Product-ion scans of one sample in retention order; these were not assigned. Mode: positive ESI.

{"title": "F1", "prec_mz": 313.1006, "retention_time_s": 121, "msms": [[105.035, 260], [113.106, 76], [139.041, 62], [141.038, 69], [149.059, 999], [150.063, 122], [174.100, 62], [179.999, 69], [182.046, 62], [191.027, 95], [235.006, 66], [242.185, 69], [246.059, 69], [257.003, 66], [259.210, 72], [261.121, 92], [263.075, 92], [279.144, 66], [293.147, 69], [295.111, 69], [306.186, 92], [311.160, 53]]}

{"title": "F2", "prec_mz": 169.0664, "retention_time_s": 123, "msms": [[87.053, 55], [93.037, 77], [95.049, 63], [97.029, 58], [98.034, 52], [98.870, 63], [101.099, 58], [104.000, 58], [105.075, 82], [107.084, 52], [109.029, 165], [111.009, 222], [111.035, 63], [113.958, 58], [123.079, 69], [126.033, 261], [127.012, 69], [127.075, 66], [140.047, 77], [141.055, 999], [142.057, 145], [143.062, 55], [149.020, 55], [151.037, 49], [151.078, 69], [152.074, 60], [152.108, 69], [167.073, 52]]}

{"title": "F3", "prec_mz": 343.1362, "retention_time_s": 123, "msms": [[105.033, 380], [106.039, 85], [107.037, 49], [109.029, 89], [120.026, 51], [121.059, 55], [124.047, 49], [127.041, 53], [140.048, 66], [145.997, 57], [163.075, 999], [164.077, 142], [165.050, 87], [165.081, 66], [177.064, 57], [181.049, 263], [182.051, 87], [184.101, 62], [193.052, 98], [235.057, 51], [244.036, 57], [251.090, 57], [256.994, 51], [325.093, 104], [326.098, 93], [327.079, 55], [333.680, 51], [341.200, 55]]}

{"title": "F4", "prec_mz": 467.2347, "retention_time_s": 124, "msms": [[123.035, 571], [129.064, 628], [137.060, 599], [155.035, 742], [160.049, 713], [164.111, 657], [193.146, 685], [215.142, 685], [223.088, 542], [224.090, 542], [243.127, 599], [247.127, 542], [251.084, 542], [257.245, 542], [265.143, 542], [266.110, 657], [283.154, 542], [287.053, 657], [305.103, 542], [357.693, 657], [366.150, 542], [368.696, 571], [372.734, 799], [386.970, 542], [389.218, 999], [404.014, 571], [438.217, 542], [443.138, 599]]}

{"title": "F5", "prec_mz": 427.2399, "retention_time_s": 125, "msms": [[95.053, 87], [105.068, 128], [119.084, 91], [120.082, 95], [129.073, 109], [131.091, 87], [135.083, 124], [142.064, 95], [143.090, 91], [145.100, 128], [147.121, 87], [159.117, 135], [201.127, 135], [221.115, 95], [229.121, 109], [233.077, 98], [235.146, 98], [237.110, 98], [247.132, 514], [248.139, 237], [249.100, 91], [265.143, 999], [266.146, 423], [291.118, 91], [317.063, 95], [324.046, 87], [367.174, 102], [425.193, 87]]}

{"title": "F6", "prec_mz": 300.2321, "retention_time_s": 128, "msms": [[114.983, 51], [122.038, 59], [123.039, 53], [133.085, 504], [134.089, 95], [137.060, 938], [147.070, 61], [151.054, 48], [153.068, 48], [167.069, 46], [168.057, 51], [171.098, 48], [177.110, 344], [195.121, 198], [199.108, 57], [201.045, 61], [216.126, 55], [219.044, 51], [221.135, 152], [239.151, 51], [241.105, 70], [257.242, 57], [273.112, 51], [275.264, 76], [283.176, 999], [284.181, 135], [285.176, 61], [293.068, 48]]}

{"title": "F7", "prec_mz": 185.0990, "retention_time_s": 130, "msms": [[95.015, 123], [97.062, 90], [97.967, 58], [105.066, 54], [107.049, 65], [119.093, 69], [123.043, 77], [123.080, 92], [124.049, 63], [124.085, 85], [125.060, 234], [125.983, 73], [139.043, 85], [141.961, 79], [142.966, 58], [145.131, 63], [147.083, 58], [151.034, 50], [152.040, 54], [153.055, 999], [154.061, 467], [155.033, 85], [155.070, 92], [155.106, 85], [163.117, 60], [165.092, 175], [169.052, 75], [170.055, 79]]}

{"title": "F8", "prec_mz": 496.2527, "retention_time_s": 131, "msms": [[125.060, 110], [133.050, 43], [153.055, 244], [154.061, 138], [155.035, 31], [170.059, 83], [185.081, 999], [186.085, 64], [187.089, 35], [251.089, 37], [281.103, 97], [282.105, 59], [299.117, 31], [311.120, 49], [312.119, 52], [313.121, 31], [317.128, 47], [347.132, 201], [406.115, 37], [432.128, 35], [453.138, 41]]}

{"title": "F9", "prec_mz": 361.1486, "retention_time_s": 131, "msms": [[91.051, 66], [105.035, 423], [106.033, 72], [123.044, 137], [125.026, 92], [132.100, 116], [137.057, 75], [156.154, 75], [163.076, 999], [164.077, 155], [181.049, 310], [182.050, 86], [183.109, 78], [185.085, 128], [191.132, 83], [199.074, 78], [208.095, 95], [229.112, 98], [239.055, 78], [251.128, 72], [259.066, 78], [268.073, 125], [269.046, 69], [303.167, 83], [307.168, 128], [342.206, 72], [343.102, 176], [359.123, 69]]}

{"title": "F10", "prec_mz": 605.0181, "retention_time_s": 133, "msms": [[127.050, 656], [143.116, 749], [151.042, 562], [182.075, 843], [251.131, 500], [252.131, 500], [253.168, 468], [257.102, 578], [279.094, 749], [286.163, 484], [325.168, 484], [328.133, 531], [331.175, 500], [365.135, 999], [366.141, 562], [398.143, 578], [422.712, 609], [454.243, 718], [457.220, 468], [512.245, 484], [545.285, 515], [551.248, 468], [559.263, 812], [590.300, 734], [598.292, 562], [598.962, 765], [599.279, 593], [599.369, 671]]}

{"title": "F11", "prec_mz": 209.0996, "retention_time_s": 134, "msms": [[105.035, 999], [106.040, 231], [114.053, 213], [121.148, 213], [123.079, 222], [125.057, 324], [131.080, 379], [133.033, 222], [135.081, 204], [135.119, 250], [141.088, 287], [145.100, 213], [149.059, 759], [149.093, 213], [152.028, 240], [153.069, 231], [153.096, 240], [169.122, 398], [171.063, 231], [175.075, 222], [175.098, 213], [177.048, 222], [178.059, 314], [181.065, 231], [193.927, 213], [207.054, 240], [207.101, 398], [207.155, 231]]}

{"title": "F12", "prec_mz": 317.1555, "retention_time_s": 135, "msms": [[149.060, 448], [150.063, 108], [167.071, 195], [170.055, 89], [177.055, 87], [178.062, 83], [179.033, 94], [181.049, 76], [182.057, 174], [185.081, 197], [186.084, 77], [194.057, 639], [195.062, 139], [197.081, 720], [198.085, 119], [209.081, 999], [210.084, 138], [219.101, 89], [221.081, 102], [223.096, 94], [227.091, 470], [235.096, 154], [251.091, 412], [253.107, 102], [263.092, 607], [264.094, 98], [281.102, 553], [282.106, 113]]}

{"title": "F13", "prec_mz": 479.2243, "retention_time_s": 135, "msms": [[115.039, 104], [125.058, 94], [133.050, 190], [152.049, 81], [153.056, 119], [163.061, 78], [166.062, 97], [167.069, 101], [170.057, 77], [178.063, 137], [179.034, 164], [182.056, 236], [183.064, 74], [184.068, 77], [185.081, 813], [194.058, 270], [197.080, 331], [209.081, 936], [221.082, 109], [227.092, 999], [228.094, 129], [251.091, 354], [263.090, 182], [281.103, 801], [282.105, 174], [299.112, 271], [311.112, 200], [317.123, 183]]}

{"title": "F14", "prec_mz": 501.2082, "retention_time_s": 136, "msms": [[98.978, 158], [111.041, 104], [136.086, 90], [141.050, 129], [153.054, 216], [178.068, 97], [185.080, 406], [187.085, 104], [189.016, 93], [201.012, 180], [209.081, 122], [217.244, 93], [221.082, 97], [227.085, 93], [230.109, 147], [238.082, 93], [259.064, 90], [281.135, 97], [304.058, 90], [341.090, 115], [351.105, 140], [432.120, 101], [437.132, 90], [453.135, 151], [498.149, 999], [499.153, 241], [499.216, 108], [499.651, 155]]}

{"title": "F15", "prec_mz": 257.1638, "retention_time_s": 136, "msms": [[91.041, 73], [98.101, 68], [105.035, 70], [105.068, 135], [109.071, 68], [111.079, 118], [122.035, 98], [133.065, 512], [134.069, 113], [137.060, 861], [138.061, 118], [139.055, 82], [145.121, 68], [163.074, 110], [165.091, 999], [166.093, 104], [167.104, 68], [173.958, 68], [175.076, 110], [185.079, 160], [187.143, 70], [193.133, 70], [198.045, 70], [201.186, 104], [221.118, 144], [235.045, 93], [238.103, 70], [241.111, 96]]}

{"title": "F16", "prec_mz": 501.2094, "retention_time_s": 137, "msms": [[125.081, 812], [129.097, 999], [138.027, 687], [143.112, 718], [151.040, 749], [159.042, 718], [197.928, 875], [199.099, 843], [217.048, 656], [225.039, 843], [238.990, 937], [245.003, 656], [247.133, 656], [258.110, 749], [259.063, 718], [267.079, 812], [275.086, 749], [284.152, 656], [327.078, 718], [329.058, 687], [334.088, 875], [387.051, 781], [402.070, 718], [422.226, 781], [430.131, 656], [431.220, 687], [487.839, 749], [499.221, 656]]}

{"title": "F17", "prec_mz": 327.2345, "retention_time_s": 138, "msms": [[89.092, 50], [124.127, 60], [132.103, 46], [133.086, 999], [153.093, 46], [165.052, 46], [177.111, 363], [178.114, 108], [187.080, 44], [198.076, 56], [199.068, 50], [208.037, 46], [209.152, 74], [213.022, 52], [215.069, 44], [227.037, 48], [239.152, 110], [240.153, 46], [256.105, 42], [274.190, 42], [275.129, 70], [283.177, 144], [284.181, 68], [285.279, 90], [286.279, 42], [303.284, 46], [325.130, 56], [325.161, 46]]}

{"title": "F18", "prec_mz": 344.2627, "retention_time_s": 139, "msms": [[91.109, 52], [95.016, 44], [105.033, 374], [106.034, 78], [107.036, 57], [123.047, 109], [133.085, 237], [155.080, 46], [163.075, 999], [164.080, 118], [176.039, 46], [177.110, 82], [179.123, 50], [185.084, 88], [188.088, 55], [199.060, 55], [221.137, 99], [223.085, 61], [239.151, 86], [265.159, 97], [283.173, 73], [289.039, 48], [298.127, 52], [310.166, 46], [317.140, 71], [327.202, 646], [328.204, 94], [342.229, 46]]}

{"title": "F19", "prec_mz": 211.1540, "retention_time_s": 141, "msms": [[95.049, 501], [99.044, 999], [105.069, 105], [107.089, 86], [109.066, 257], [109.102, 101], [112.078, 101], [112.119, 97], [125.057, 93], [133.099, 163], [135.082, 229], [136.084, 97], [137.097, 132], [141.052, 93], [147.036, 101], [149.058, 214], [150.102, 101], [151.112, 152], [153.089, 455], [154.069, 109], [157.099, 86], [166.082, 89], [167.061, 86], [169.122, 602], [177.072, 101], [193.127, 159], [200.037, 105], [209.078, 155]]}

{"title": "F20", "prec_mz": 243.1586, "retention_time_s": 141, "msms": [[109.064, 112], [115.096, 78], [123.114, 85], [127.885, 82], [132.102, 903], [133.103, 143], [141.070, 89], [147.116, 75], [150.102, 78], [151.109, 92], [153.088, 317], [167.104, 85], [169.123, 153], [170.050, 75], [173.105, 89], [185.076, 75], [185.119, 82], [187.107, 75], [189.046, 82], [195.892, 82], [197.127, 999], [198.131, 147], [199.136, 116], [205.082, 136], [211.133, 310], [213.086, 85], [225.121, 75], [241.141, 617]]}

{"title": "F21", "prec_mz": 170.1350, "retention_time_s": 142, "msms": [[94.069, 39], [99.042, 37], [107.086, 75], [108.084, 39], [109.062, 80], [110.059, 43], [111.043, 45], [111.079, 41], [111.119, 45], [112.078, 53], [122.058, 45], [124.112, 79], [125.119, 47], [127.099, 114], [128.106, 159], [134.096, 77], [135.085, 43], [136.021, 49], [137.023, 49], [139.979, 51], [140.020, 39], [142.041, 37], [151.051, 51], [152.081, 43], [152.107, 999], [153.110, 104], [153.133, 49], [159.062, 47]]}

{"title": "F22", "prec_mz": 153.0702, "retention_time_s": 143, "msms": [[91.054, 72], [93.032, 199], [94.032, 90], [95.016, 112], [95.049, 80], [99.032, 80], [105.068, 80], [109.065, 72], [109.101, 72], [110.035, 105], [111.085, 101], [113.024, 87], [118.047, 177], [122.106, 76], [123.046, 76], [123.081, 98], [124.990, 80], [125.060, 999], [126.041, 87], [131.036, 83], [133.065, 76], [134.099, 83], [135.045, 199], [137.059, 80], [138.093, 87], [143.055, 87], [148.981, 80], [151.031, 80]]}

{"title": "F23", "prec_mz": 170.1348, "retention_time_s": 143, "msms": [[93.071, 85], [94.065, 97], [95.089, 155], [97.068, 77], [103.055, 81], [107.084, 89], [109.062, 89], [109.104, 77], [110.061, 101], [111.081, 74], [112.074, 170], [113.055, 85], [123.080, 302], [124.111, 74], [126.061, 85], [126.099, 89], [127.098, 143], [131.048, 74], [141.050, 89], [141.097, 81], [142.062, 93], [147.065, 81], [151.073, 116], [152.107, 999], [153.110, 50], [155.068, 89], [155.097, 81]]}

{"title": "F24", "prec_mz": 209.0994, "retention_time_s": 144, "msms": [[95.049, 260], [95.089, 450], [105.070, 340], [107.024, 280], [107.041, 290], [109.066, 260], [123.080, 999], [124.086, 250], [131.041, 240], [135.087, 300], [135.118, 450], [137.054, 260], [140.116, 240], [149.060, 569], [149.094, 699], [150.098, 260], [154.091, 280], [161.133, 559], [164.120, 300], [179.000, 340], [189.129, 320], [190.134, 290], [193.077, 450], [193.119, 300], [203.088, 260], [205.023, 280], [207.101, 400], [207.136, 699]]}

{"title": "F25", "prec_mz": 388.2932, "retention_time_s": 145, "msms": [[133.086, 317], [177.112, 265], [207.137, 63], [221.138, 89], [265.165, 33], [283.175, 77], [327.200, 48], [371.228, 999], [372.231, 162], [373.232, 34]]}

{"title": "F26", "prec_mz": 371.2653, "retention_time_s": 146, "msms": [[89.061, 94], [123.048, 55], [133.086, 999], [134.088, 151], [135.047, 57], [135.094, 67], [177.112, 464], [178.119, 104], [182.054, 57], [195.119, 59], [196.920, 64], [205.048, 55], [205.070, 82], [219.135, 55], [221.139, 102], [239.144, 109], [245.065, 55], [251.062, 57], [252.105, 67], [253.126, 62], [282.078, 62], [283.173, 136], [287.095, 57], [310.190, 55], [327.203, 121], [329.213, 55], [369.132, 126], [369.193, 82]]}

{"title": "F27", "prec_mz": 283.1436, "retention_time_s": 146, "msms": [[108.057, 317], [122.073, 305], [123.042, 280], [125.095, 292], [151.071, 268], [165.060, 292], [165.091, 305], [179.000, 573], [189.131, 317], [191.033, 280], [193.160, 280], [196.053, 280], [196.082, 317], [199.079, 268], [209.116, 755], [220.991, 268], [223.008, 280], [224.072, 292], [224.093, 292], [229.118, 365], [237.040, 268], [243.108, 268], [247.132, 500], [249.146, 292], [257.115, 280], [265.134, 646], [268.085, 329], [281.136, 999]]}

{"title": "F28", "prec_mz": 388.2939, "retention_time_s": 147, "msms": [[133.086, 350], [134.090, 39], [177.113, 251], [178.114, 43], [221.139, 75], [239.148, 54], [283.179, 38], [327.205, 78], [371.228, 999], [372.229, 276], [373.233, 52]]}

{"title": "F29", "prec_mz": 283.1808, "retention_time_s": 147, "msms": [[99.046, 212], [122.003, 195], [133.053, 178], [135.026, 186], [135.045, 195], [141.092, 178], [144.079, 186], [163.074, 372], [165.092, 186], [168.067, 195], [174.024, 178], [179.104, 178], [190.094, 212], [209.073, 356], [214.924, 203], [215.078, 262], [219.141, 203], [225.070, 195], [230.040, 203], [244.235, 237], [245.028, 229], [245.112, 186], [258.078, 186], [265.139, 999], [266.151, 203], [270.100, 220], [281.101, 288], [281.135, 914]]}

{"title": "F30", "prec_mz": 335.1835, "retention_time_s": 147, "msms": [[105.033, 223], [117.090, 223], [123.118, 223], [127.072, 245], [130.068, 266], [143.116, 234], [145.097, 287], [149.059, 500], [150.062, 999], [151.063, 234], [169.045, 276], [192.026, 245], [193.138, 308], [209.070, 234], [221.078, 234], [243.105, 213], [245.156, 266], [246.153, 340], [260.066, 266], [263.127, 255], [264.111, 351], [273.101, 223], [299.089, 213], [314.075, 223], [317.141, 223], [319.116, 234], [319.290, 213], [333.149, 223]]}

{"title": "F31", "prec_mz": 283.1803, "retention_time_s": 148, "msms": [[107.084, 114], [115.073, 105], [121.107, 146], [125.096, 128], [143.105, 105], [145.093, 110], [149.125, 141], [151.149, 119], [153.130, 114], [156.109, 105], [165.092, 178], [177.127, 160], [195.027, 105], [195.099, 178], [197.124, 114], [198.057, 110], [205.118, 114], [209.114, 105], [211.096, 151], [223.136, 169], [224.135, 114], [238.960, 128], [242.117, 119], [253.085, 114], [259.076, 119], [265.143, 643], [281.101, 141], [281.133, 999]]}

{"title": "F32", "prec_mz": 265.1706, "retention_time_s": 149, "msms": [[105.073, 269], [111.041, 276], [115.052, 269], [119.087, 393], [123.115, 276], [129.071, 345], [145.063, 290], [145.103, 262], [147.077, 303], [158.071, 296], [158.993, 283], [159.083, 283], [159.117, 317], [161.099, 276], [173.131, 393], [187.112, 441], [193.087, 999], [197.066, 296], [201.128, 462], [221.114, 324], [227.079, 359], [229.123, 558], [233.077, 331], [247.134, 462], [249.116, 448], [249.148, 262], [251.083, 317], [263.131, 317]]}

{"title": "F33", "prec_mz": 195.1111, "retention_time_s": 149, "msms": [[120.081, 384], [121.067, 461], [121.102, 788], [123.843, 384], [149.054, 461], [153.088, 519], [164.053, 653], [165.055, 365], [167.071, 730], [168.095, 519], [169.069, 480], [174.071, 519], [177.060, 442], [177.090, 365], [178.078, 365], [179.078, 346], [179.109, 384], [182.118, 365], [193.086, 999]]}

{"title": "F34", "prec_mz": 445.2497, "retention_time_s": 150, "msms": [[107.088, 107], [124.988, 54], [128.058, 56], [144.091, 54], [146.031, 69], [147.083, 71], [148.058, 82], [159.118, 98], [163.030, 65], [182.094, 60], [193.087, 109], [196.084, 58], [199.109, 74], [211.102, 60], [214.068, 56], [217.118, 98], [229.121, 136], [233.079, 98], [243.142, 56], [247.133, 252], [248.145, 87], [253.072, 58], [262.106, 87], [265.143, 999], [266.147, 299], [267.070, 56], [428.183, 56], [433.924, 62]]}

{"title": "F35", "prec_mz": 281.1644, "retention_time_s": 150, "msms": [[91.056, 221], [107.084, 231], [111.048, 284], [123.081, 221], [125.037, 231], [129.052, 252], [133.063, 221], [135.072, 231], [136.063, 252], [137.064, 273], [145.097, 305], [146.110, 295], [179.109, 231], [181.044, 242], [185.092, 242], [189.126, 242], [199.104, 263], [214.047, 252], [221.115, 231], [242.086, 305], [251.087, 263], [253.126, 252], [262.115, 263], [264.121, 242], [265.143, 999], [266.152, 295], [279.085, 295], [279.120, 431]]}

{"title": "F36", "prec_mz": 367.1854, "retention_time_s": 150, "msms": [[121.040, 32], [243.098, 38], [253.076, 31], [266.112, 32], [274.117, 35], [276.093, 33], [286.102, 31], [349.140, 97], [365.135, 999], [365.258, 32]]}

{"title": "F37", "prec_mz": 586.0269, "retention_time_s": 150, "msms": [[137.062, 734], [152.089, 510], [152.113, 530], [181.132, 489], [182.115, 489], [206.060, 530], [208.109, 551], [209.082, 693], [215.061, 489], [225.115, 510], [253.099, 571], [257.096, 489], [261.109, 530], [281.134, 999], [283.150, 632], [284.162, 510], [321.125, 571], [323.142, 795], [325.691, 489], [337.104, 897], [351.149, 510], [365.141, 612], [413.252, 917], [424.197, 551], [469.798, 510], [480.225, 999], [482.736, 571], [550.305, 775]]}

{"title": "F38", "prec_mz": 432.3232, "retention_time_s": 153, "msms": [[133.087, 258], [177.112, 182], [221.138, 81], [265.165, 45], [283.173, 31], [309.188, 60], [327.202, 53], [371.227, 50], [415.254, 999], [416.255, 165], [417.258, 36]]}

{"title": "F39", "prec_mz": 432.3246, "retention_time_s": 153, "msms": [[133.086, 270], [177.112, 157], [221.139, 75], [265.165, 71], [327.200, 54], [371.227, 42], [415.254, 999], [416.257, 185], [417.260, 48]]}

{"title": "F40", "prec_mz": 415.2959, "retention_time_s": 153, "msms": [[123.047, 45], [127.041, 37], [131.070, 60], [133.086, 999], [134.092, 110], [145.047, 40], [163.043, 38], [171.125, 42], [177.112, 484], [178.111, 42], [185.076, 38], [197.076, 42], [221.139, 257], [235.091, 42], [239.149, 52], [265.165, 48], [278.954, 52], [283.127, 40], [283.171, 40], [287.092, 42], [294.084, 43], [306.670, 45], [309.189, 63], [327.212, 58], [341.137, 38], [371.229, 57], [372.225, 38], [412.235, 43]]}

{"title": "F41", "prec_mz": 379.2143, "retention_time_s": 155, "msms": [[120.081, 666], [121.098, 583], [132.083, 916], [139.048, 694], [142.032, 749], [143.112, 638], [151.114, 638], [155.070, 611], [160.066, 722], [165.073, 555], [181.092, 722], [190.075, 583], [193.105, 666], [193.136, 583], [218.071, 555], [232.101, 583], [243.164, 583], [254.850, 694], [273.190, 611], [299.124, 666], [305.085, 583], [326.097, 611], [328.684, 749], [361.162, 999], [362.234, 583], [363.158, 694], [371.093, 583], [377.127, 583]]}

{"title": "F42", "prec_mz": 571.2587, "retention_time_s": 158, "msms": [[138.032, 45], [140.047, 93], [151.077, 45], [153.055, 71], [166.024, 45], [167.071, 74], [181.049, 999], [182.053, 200], [183.060, 65], [199.061, 113], [211.098, 65], [235.095, 65], [239.091, 116], [241.067, 108], [243.053, 40], [283.151, 49], [295.112, 59], [303.074, 54], [319.116, 155], [325.091, 113], [337.104, 176], [338.116, 45], [343.103, 373], [365.137, 46], [391.150, 51], [495.492, 51], [503.120, 42], [569.193, 71]]}

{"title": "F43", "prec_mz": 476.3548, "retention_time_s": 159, "msms": [[133.086, 202], [177.112, 166], [221.138, 98], [265.165, 56], [283.176, 31], [309.188, 44], [371.225, 37], [415.252, 49], [459.281, 999], [460.285, 179], [461.287, 44]]}

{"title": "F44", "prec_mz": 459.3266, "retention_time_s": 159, "msms": [[131.068, 31], [133.086, 999], [134.088, 38], [158.080, 35], [177.111, 589], [178.115, 66], [179.124, 45], [191.078, 37], [197.006, 35], [221.138, 220], [225.110, 36], [235.089, 36], [265.168, 100], [266.163, 41], [267.170, 48], [282.900, 35], [283.170, 45], [309.190, 80], [310.200, 42], [327.199, 114], [340.121, 32], [370.140, 38], [371.231, 64], [372.229, 64], [415.254, 85], [416.256, 45], [441.106, 35], [457.245, 42]]}

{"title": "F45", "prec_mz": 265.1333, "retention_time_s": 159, "msms": [[102.046, 105], [103.054, 134], [110.063, 105], [115.054, 127], [116.063, 113], [117.073, 236], [123.128, 120], [128.061, 145], [129.069, 116], [141.068, 200], [144.055, 164], [147.045, 142], [155.059, 134], [173.060, 272], [174.066, 200], [187.078, 116], [190.062, 142], [205.084, 407], [207.100, 538], [208.103, 120], [210.160, 142], [217.087, 142], [218.090, 134], [220.104, 149], [221.156, 131], [223.098, 116], [249.112, 999], [250.113, 156]]}

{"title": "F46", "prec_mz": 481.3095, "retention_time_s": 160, "msms": [[95.088, 205], [110.976, 213], [141.081, 188], [161.056, 196], [169.058, 205], [173.112, 196], [178.782, 196], [212.080, 205], [213.091, 273], [214.102, 230], [240.104, 205], [249.118, 205], [267.159, 401], [290.084, 196], [305.064, 222], [305.091, 205], [311.097, 205], [320.103, 999], [329.064, 196], [329.110, 213], [375.148, 196], [381.133, 239], [399.147, 487], [400.958, 222], [402.122, 213], [404.152, 196], [421.139, 205], [461.289, 273]]}

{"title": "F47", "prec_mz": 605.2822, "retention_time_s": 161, "msms": [[169.030, 255], [181.060, 255], [187.076, 404], [197.045, 287], [199.071, 266], [211.099, 266], [217.017, 266], [249.111, 999], [250.116, 649], [251.118, 542], [265.146, 659], [267.123, 659], [267.154, 616], [268.121, 627], [291.116, 308], [293.109, 308], [297.030, 255], [297.155, 308], [329.047, 255], [359.176, 276], [365.133, 840], [366.131, 351], [444.233, 415], [454.112, 287], [521.185, 362], [602.210, 968], [602.715, 840], [603.211, 457]]}

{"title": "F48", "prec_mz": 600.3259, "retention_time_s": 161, "msms": [[131.088, 50], [159.079, 71], [161.095, 47], [171.083, 42], [187.075, 139], [204.078, 51], [216.078, 42], [221.113, 60], [225.073, 34], [231.106, 43], [233.117, 44], [249.112, 999], [250.115, 205], [251.123, 101], [267.122, 431], [268.126, 98], [283.154, 39], [369.062, 31]]}

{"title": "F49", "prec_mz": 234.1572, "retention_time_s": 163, "msms": [[95.086, 40], [99.135, 40], [103.055, 40], [105.000, 42], [109.068, 42], [111.044, 148], [111.092, 46], [128.994, 49], [131.082, 46], [132.058, 44], [145.107, 40], [149.064, 49], [149.820, 44], [151.075, 51], [155.071, 73], [156.080, 44], [163.072, 42], [169.128, 42], [173.081, 249], [189.065, 49], [189.084, 46], [191.071, 44], [199.097, 117], [200.105, 42], [214.067, 57], [217.107, 999], [218.111, 353], [232.104, 51]]}

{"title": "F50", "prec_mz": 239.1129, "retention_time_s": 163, "msms": [[99.044, 180], [105.033, 132], [109.065, 148], [127.107, 196], [132.058, 148], [135.084, 137], [141.072, 132], [149.095, 153], [151.031, 127], [153.130, 127], [157.067, 174], [159.044, 143], [159.082, 196], [159.117, 143], [163.077, 227], [165.091, 196], [177.133, 143], [179.104, 201], [185.062, 143], [189.092, 359], [197.112, 169], [199.118, 137], [219.102, 999], [220.100, 217], [223.134, 322], [226.169, 132], [226.941, 132], [237.109, 433]]}

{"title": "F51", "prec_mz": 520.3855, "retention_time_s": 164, "msms": [[133.086, 209], [177.112, 183], [219.100, 35], [221.138, 87], [265.165, 78], [309.190, 73], [415.251, 59], [459.281, 46], [503.306, 999], [504.310, 271], [505.313, 47]]}

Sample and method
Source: Homo sapiens
Acquired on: maXis
This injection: material: skin swab
Dataset: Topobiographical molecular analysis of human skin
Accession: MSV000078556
